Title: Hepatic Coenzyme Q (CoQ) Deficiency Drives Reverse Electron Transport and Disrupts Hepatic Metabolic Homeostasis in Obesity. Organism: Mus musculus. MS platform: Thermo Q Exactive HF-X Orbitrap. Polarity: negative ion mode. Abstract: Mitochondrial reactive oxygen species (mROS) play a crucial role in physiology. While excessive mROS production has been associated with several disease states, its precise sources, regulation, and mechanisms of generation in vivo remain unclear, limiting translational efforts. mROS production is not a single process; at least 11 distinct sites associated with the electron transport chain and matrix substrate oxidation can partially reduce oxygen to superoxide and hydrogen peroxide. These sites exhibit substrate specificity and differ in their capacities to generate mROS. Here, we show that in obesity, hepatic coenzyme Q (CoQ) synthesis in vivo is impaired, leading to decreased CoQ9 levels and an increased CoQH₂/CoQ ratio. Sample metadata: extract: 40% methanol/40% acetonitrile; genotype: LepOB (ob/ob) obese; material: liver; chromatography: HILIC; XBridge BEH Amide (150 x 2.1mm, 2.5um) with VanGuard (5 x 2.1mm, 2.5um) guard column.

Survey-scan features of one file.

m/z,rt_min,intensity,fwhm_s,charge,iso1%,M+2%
184.919,4.83,2.0e4,60,-,-,-
236.953,4.83,1.9e4,23,-,-,-
533.979,4.83,1.7e4,19,-,-,-
234.921,4.83,1.5e4,19,-,-,-
158.127,4.83,1.4e4,9,-,-,-
235.954,4.83,1.3e4,16,-,-,-
837.012,4.83,1.3e4,29,-,-,-
124.019,4.85,3.8e4,11,-,-,-
123.991,4.85,3.4e4,8,-,-,-
301.965,4.85,3.0e4,19,-,-,-
453.927,4.85,1.8e4,16,-,-,-
187.101,4.85,1.7e4,76,-,-,-
98.907,4.85,1.6e4,17,-,-,-
180.814,4.85,1.6e4,18,-,-,-
156.943,4.85,1.5e4,18,-,-,-
435.917,4.85,1.2e4,13,-,-,-
200.119,4.87,1.9e4,11,-,-,-
123.957,4.89,1.1e5,8,-,-,-
435.010,4.89,3.5e4,41,-,-,-
340.020,4.91,1.1e5,12,-,-,-
353.007,4.91,1.1e5,47,-,-,-
221.906,4.91,1.0e5,19,-,-,-
124.057,4.91,8.5e4,8,-,-,-
564.997,4.91,8.4e4,50,-,-,-
84.009,4.91,8.3e4,21,-,-,-
298.972,4.91,6.4e4,30,1,27,47
377.946,4.91,5.9e4,12,-,-,-
232.979,4.91,4.7e4,7,-,-,-
357.939,4.91,4.7e4,21,1,19,31
207.014,4.91,4.5e4,40,-,-,-
182.922,4.91,4.4e4,12,-,-,-
196.025,4.91,4.4e4,23,-,-,-
286.978,4.91,4.2e4,27,-,-,-
690.013,4.91,4.0e4,31,-,-,-
705.978,4.91,3.9e4,19,-,-,-
460.143,4.91,3.9e4,24,-,-,-
181.917,4.91,3.5e4,40,-,-,-
500.004,4.91,3.4e4,41,-,-,-
123.953,4.91,3.3e4,9,-,-,-
386.983,4.91,2.8e4,13,-,-,-
141.108,4.91,2.7e4,8,-,-,-
283.992,4.91,2.7e4,20,-,-,-
140.925,4.91,2.7e4,11,-,-,-
272.003,4.91,2.4e4,26,-,-,-
852.977,4.91,2.4e4,24,-,-,-
575.990,4.91,2.3e4,26,-,-,-
342.016,4.91,2.2e4,12,-,-,-
127.001,4.91,2.0e4,18,-,-,-
123.020,4.91,1.8e4,25,-,-,-
647.001,4.91,1.8e4,17,-,-,-
451.976,4.91,1.8e4,45,-,-,-
362.096,4.91,1.8e4,18,-,-,-
517.013,4.91,1.6e4,22,-,-,-
259.970,4.91,1.6e4,15,-,-,-
140.956,4.91,1.5e4,17,-,-,-
132.952,4.91,1.5e4,19,-,-,-
139.916,4.91,1.5e4,16,-,-,-
98.973,4.91,1.4e4,22,-,-,-
171.958,4.91,1.4e4,34,-,-,-
217.178,4.91,1.4e4,8,-,-,-
962.027,4.91,1.3e4,10,-,-,-
132.784,4.91,1.3e4,8,-,-,-
128.008,4.91,1.2e4,12,-,-,-
166.029,4.93,1.1e5,12,-,-,-
116.072,4.93,1.6e4,12,-,-,-
257.974,4.93,1.6e4,25,-,-,-
123.984,4.96,9.9e4,7,-,-,-
182.032,4.98,5.7e4,16,-,-,-
124.065,4.98,1.6e4,26,-,-,-
285.990,4.98,1.2e4,28,-,-,-
123.945,5.00,2.9e4,19,-,-,-
250.022,5.00,2.6e4,12,-,-,-
138.020,5.00,2.0e4,62,-,-,-
291.044,5.00,1.5e4,9,-,-,-
522.037,5.00,1.4e4,15,-,-,-
283.000,5.02,3.2e4,23,-,-,-
815.028,5.02,2.7e4,18,-,-,-
128.007,5.02,1.9e4,24,-,-,-
126.029,5.02,1.3e4,23,-,-,-
361.092,5.04,9.7e4,19,-,-,-
81.953,5.04,6.3e4,23,-,-,-
523.029,5.04,2.7e4,18,-,-,-
830.993,5.04,2.0e4,20,-,-,-
213.016,5.04,1.7e4,35,-,-,-
648.044,5.04,1.7e4,14,-,-,-
125.977,5.04,1.5e4,18,-,-,-
499.051,5.06,1.3e5,14,1,10,17
106.981,5.06,7.6e4,24,-,-,-
493.987,5.06,5.7e4,24,-,-,-
223.904,5.06,4.2e4,20,-,-,-
124.594,5.06,1.4e4,16,-,-,-
123.425,5.06,1.4e4,16,-,-,-
668.030,5.08,5.4e4,19,-,-,-
293.176,5.08,4.3e4,55,-,-,-
536.998,5.08,3.8e4,18,-,-,-
793.047,5.08,3.1e4,18,-,-,-
683.996,5.08,2.5e4,11,-,-,-
809.012,5.08,1.9e4,12,-,-,-
662.013,5.08,1.7e4,15,-,-,-
115.004,5.08,1.4e4,53,-,-,-
